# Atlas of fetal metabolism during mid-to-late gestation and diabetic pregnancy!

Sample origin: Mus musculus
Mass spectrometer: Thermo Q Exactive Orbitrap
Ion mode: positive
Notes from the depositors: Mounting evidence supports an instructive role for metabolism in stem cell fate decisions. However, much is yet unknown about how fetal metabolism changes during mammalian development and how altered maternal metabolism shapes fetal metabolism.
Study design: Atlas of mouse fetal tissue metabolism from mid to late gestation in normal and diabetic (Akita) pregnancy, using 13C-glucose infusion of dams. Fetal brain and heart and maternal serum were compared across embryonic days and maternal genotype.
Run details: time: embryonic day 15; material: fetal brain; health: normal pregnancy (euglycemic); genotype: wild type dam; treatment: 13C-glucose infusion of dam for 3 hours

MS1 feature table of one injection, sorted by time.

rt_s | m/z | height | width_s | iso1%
409 | 187.107 | 4.2e4 | 28 | -
409 | 230.026 | 3.6e4 | 28 | -
409 | 502.273 | 3.5e4 | 19 | -
409 | 142.086 | 3.1e4 | 44 | -
409 | 327.102 | 3.1e4 | 15 | -
409 | 432.234 | 2.9e4 | 19 | -
409 | 402.188 | 2.5e4 | 12 | -
409 | 733.552 | 2.5e4 | 41 | -
409 | 439.209 | 2.4e4 | 19 | -
409 | 210.096 | 2.1e4 | 28 | -
409 | 234.096 | 1.8e4 | 15 | -
412 | 189.086 | 1.9e5 | 22 | -
412 | 120.060 | 1.9e5 | 22 | -
412 | 279.046 | 1.5e5 | 15 | -
412 | 120.057 | 1.0e5 | 9 | -
412 | 239.123 | 7.5e4 | 15 | -
412 | 231.097 | 6.4e4 | 15 | -
412 | 212.052 | 5.8e4 | 25 | -
412 | 212.117 | 5.2e4 | 15 | -
412 | 212.074 | 4.8e4 | 28 | -
412 | 441.153 | 4.4e4 | 19 | -
412 | 330.138 | 4.2e4 | 22 | -
412 | 373.206 | 3.5e4 | 15 | -
412 | 487.277 | 3.2e4 | 15 | -
412 | 208.063 | 3.1e4 | 15 | -
412 | 250.084 | 3.0e4 | 12 | -
412 | 380.190 | 2.9e4 | 28 | -
412 | 268.084 | 2.3e4 | 15 | -
412 | 212.122 | 2.2e4 | 22 | -
415 | 272.142 | 2.0e5 | 15 | -
415 | 398.032 | 1.6e5 | 24 | -
415 | 120.046 | 1.4e5 | 9 | -
415 | 401.213 | 1.2e5 | 19 | -
415 | 120.073 | 1.0e5 | 12 | -
415 | 148.060 | 7.7e4 | 19 | -
415 | 212.010 | 7.1e4 | 15 | -
415 | 212.136 | 6.7e4 | 25 | -
415 | 308.090 | 5.4e4 | 25 | -
415 | 228.107 | 4.6e4 | 41 | -
415 | 173.092 | 4.5e4 | 25 | -
415 | 195.087 | 4.4e4 | 38 | -
415 | 240.107 | 4.3e4 | 22 | -
415 | 186.106 | 2.3e4 | 25 | -
415 | 110.071 | 1.4e4 | 28 | -
418 | 219.133 | 2.0e5 | 15 | -
418 | 523.046 | 1.5e5 | 12 | -
418 | 870.150 | 1.5e5 | 12 | -
418 | 223.080 | 1.3e5 | 15 | -
418 | 120.056 | 9.2e4 | 22 | -
418 | 370.093 | 8.2e4 | 12 | -
418 | 144.982 | 8.1e4 | 16 | -
418 | 328.113 | 6.3e4 | 12 | -
418 | 233.112 | 5.5e4 | 16 | -
421 | 280.091 | 1.4e5 | 18 | -
421 | 258.168 | 1.4e5 | 18 | -
421 | 385.152 | 1.3e5 | 15 | -
421 | 309.128 | 1.1e5 | 18 | -
421 | 188.102 | 9.2e4 | 24 | -
424 | 361.086 | 1.7e5 | 15 | -
424 | 469.196 | 1.1e5 | 12 | -
424 | 86.060 | 9.9e4 | 21 | -
427 | 283.109 | 2.0e5 | 15 | -
427 | 126.028 | 1.7e5 | 15 | -
427 | 126.031 | 1.6e5 | 12 | -
427 | 508.137 | 1.5e5 | 15 | -
427 | 515.210 | 1.5e5 | 12 | -
427 | 86.096 | 1.2e5 | 15 | -
427 | 751.091 | 1.1e5 | 15 | -
427 | 71.073 | 1.1e5 | 12 | -
427 | 520.085 | 1.1e5 | 12 | -
427 | 114.055 | 6.1e4 | 15 | -
430 | 633.151 | 1.3e5 | 15 | -
433 | 468.107 | 2.0e5 | 12 | -
433 | 258.160 | 1.8e5 | 21 | -
433 | 340.083 | 1.7e5 | 15 | -
433 | 301.126 | 1.2e5 | 12 | -
436 | 325.152 | 1.3e5 | 28 | -
436 | 90.064 | 1.1e5 | 14 | -
439 | 272.090 | 2.0e5 | 18 | -
439 | 258.074 | 2.0e5 | 33 | -
439 | 126.060 | 1.9e5 | 18 | -
445 | 249.155 | 1.3e5 | 27 | -
451 | 189.123 | 1.2e5 | 15 | -
451 | 87.056 | 9.1e4 | 19 | -
454 | 101.071 | 1.8e5 | 31 | -
454 | 169.058 | 1.8e5 | 15 | -
454 | 349.116 | 9.2e4 | 30 | -
454 | 171.076 | 7.2e4 | 12 | -
457 | 161.128 | 9.8e4 | 18 | -
457 | 162.112 | 8.6e4 | 15 | -
460 | 615.172 | 2.0e5 | 15 | -
460 | 160.108 | 2.0e5 | 15 | -
460 | 152.073 | 1.5e5 | 9 | -
460 | 266.122 | 9.9e4 | 21 | -
460 | 768.118 | 9.7e4 | 15 | -
460 | 231.098 | 7.3e4 | 15 | -
463 | 294.094 | 1.9e5 | 27 | -
463 | 273.074 | 1.0e5 | 27 | -
463 | 146.165 | 4.6e4 | 36 | -
467 | 616.170 | 1.6e5 | 15 | -
467 | 309.128 | 9.8e4 | 18 | -
469 | 98.983 | 1.8e5 | 15 | -
469 | 104.056 | 1.4e5 | 24 | -
469 | 148.108 | 1.4e5 | 24 | -
469 | 198.052 | 1.4e5 | 24 | -
469 | 513.137 | 1.2e5 | 30 | -
469 | 361.181 | 9.2e4 | 21 | -
469 | 471.139 | 7.1e4 | 18 | -
469 | 128.070 | 5.9e4 | 30 | -
472 | 104.058 | 1.9e5 | 21 | -
472 | 287.135 | 1.7e5 | 18 | -
472 | 86.096 | 1.6e5 | 24 | -
472 | 104.043 | 1.4e5 | 12 | -
472 | 104.075 | 1.3e5 | 21 | -
472 | 148.065 | 1.2e5 | 24 | -
472 | 104.085 | 1.1e5 | 27 | -
472 | 104.062 | 1.0e5 | 24 | -
472 | 249.107 | 1.0e5 | 24 | -
472 | 103.058 | 7.1e4 | 24 | -
472 | 297.146 | 7.0e4 | 27 | -
472 | 149.058 | 6.6e4 | 15 | -
472 | 238.044 | 5.8e4 | 18 | -
472 | 119.089 | 5.8e4 | 813 | -
472 | 150.075 | 5.7e4 | 24 | -
472 | 150.060 | 5.1e4 | 21 | -
475 | 367.065 | 1.4e5 | 24 | -
475 | 353.107 | 7.3e4 | 27 | -
475 | 80.973 | 6.9e4 | 27 | -
475 | 71.073 | 6.4e4 | 36 | -
475 | 83.061 | 4.2e4 | 30 | -
478 | 114.091 | 1.6e5 | 271 | -
478 | 339.107 | 1.6e5 | 24 | -
478 | 148.039 | 1.4e5 | 18 | -
478 | 578.224 | 1.0e5 | 15 | -
478 | 156.041 | 9.5e4 | 27 | -
478 | 91.784 | 9.2e4 | 18 | -
478 | 421.110 | 7.9e4 | 21 | -
478 | 317.153 | 7.7e4 | 30 | -
478 | 734.566 | 7.3e4 | 71 | -
478 | 378.122 | 5.7e4 | 15 | -
478 | 331.068 | 5.6e4 | 24 | -
481 | 222.028 | 1.1e5 | 33 | -
481 | 184.026 | 6.6e4 | 33 | -
481 | 111.055 | 5.5e4 | 27 | -
481 | 345.105 | 5.2e4 | 16 | -
484 | 184.112 | 1.7e5 | 18 | -
484 | 336.139 | 1.4e5 | 16 | -
484 | 203.113 | 1.3e5 | 19 | -
484 | 175.108 | 1.2e5 | 13 | -
484 | 191.163 | 8.4e4 | 44 | -
484 | 88.039 | 6.2e4 | 12 | -
484 | 425.042 | 5.9e4 | 27 | -
484 | 359.120 | 5.8e4 | 18 | -
487 | 144.065 | 1.8e5 | 18 | -
487 | 263.053 | 8.3e4 | 31 | -
487 | 351.108 | 7.5e4 | 12 | -
487 | 102.128 | 6.9e4 | 18 | -
487 | 359.146 | 6.3e4 | 31 | -
487 | 384.113 | 6.2e4 | 21 | -
490 | 428.177 | 1.4e5 | 18 | -
490 | 88.040 | 1.1e5 | 12 | -
490 | 301.126 | 1.1e5 | 15 | -
490 | 116.034 | 9.5e4 | 21 | -
490 | 198.084 | 8.3e4 | 12 | -
490 | 177.100 | 6.2e4 | 18 | -
490 | 154.044 | 4.0e4 | 646 | -
490 | 166.107 | 3.1e4 | 190 | -
494 | 198.036 | 1.9e5 | 18 | -
494 | 302.062 | 1.8e5 | 18 | -
494 | 246.078 | 1.6e5 | 39 | -
494 | 137.054 | 8.9e4 | 27 | -
494 | 672.178 | 7.8e4 | 15 | -
494 | 250.092 | 6.8e4 | 18 | -
494 | 329.148 | 6.4e4 | 15 | -
494 | 271.103 | 5.4e4 | 15 | -
494 | 387.189 | 5.3e4 | 18 | -
494 | 113.071 | 5.2e4 | 18 | -
494 | 610.230 | 4.9e4 | 15 | -
494 | 309.128 | 2.9e4 | 15 | -
497 | 195.002 | 1.6e5 | 15 | -
497 | 275.052 | 8.7e4 | 22 | -
497 | 306.057 | 8.3e4 | 15 | -
497 | 164.055 | 6.8e4 | 22 | -
497 | 193.057 | 4.3e4 | 18 | -
497 | 248.052 | 4.2e4 | 15 | -
497 | 284.052 | 4.1e4 | 18 | -
497 | 560.077 | 3.8e4 | 15 | -
497 | 270.099 | 3.7e4 | 18 | -
497 | 187.018 | 3.3e4 | 18 | -
497 | 264.038 | 3.1e4 | 12 | -
497 | 157.097 | 2.2e4 | 146 | -
497 | 332.184 | 1.7e4 | 18 | -
499 | 282.117 | 1.5e5 | 18 | -
499 | 112.051 | 9.7e4 | 22 | -
499 | 230.139 | 7.1e4 | 251 | -
499 | 140.010 | 3.8e4 | 18 | -
499 | 360.059 | 3.5e4 | 12 | -
499 | 401.246 | 3.1e4 | 129 | -
499 | 470.142 | 3.1e4 | 19 | -
499 | 264.053 | 2.7e4 | 25 | -
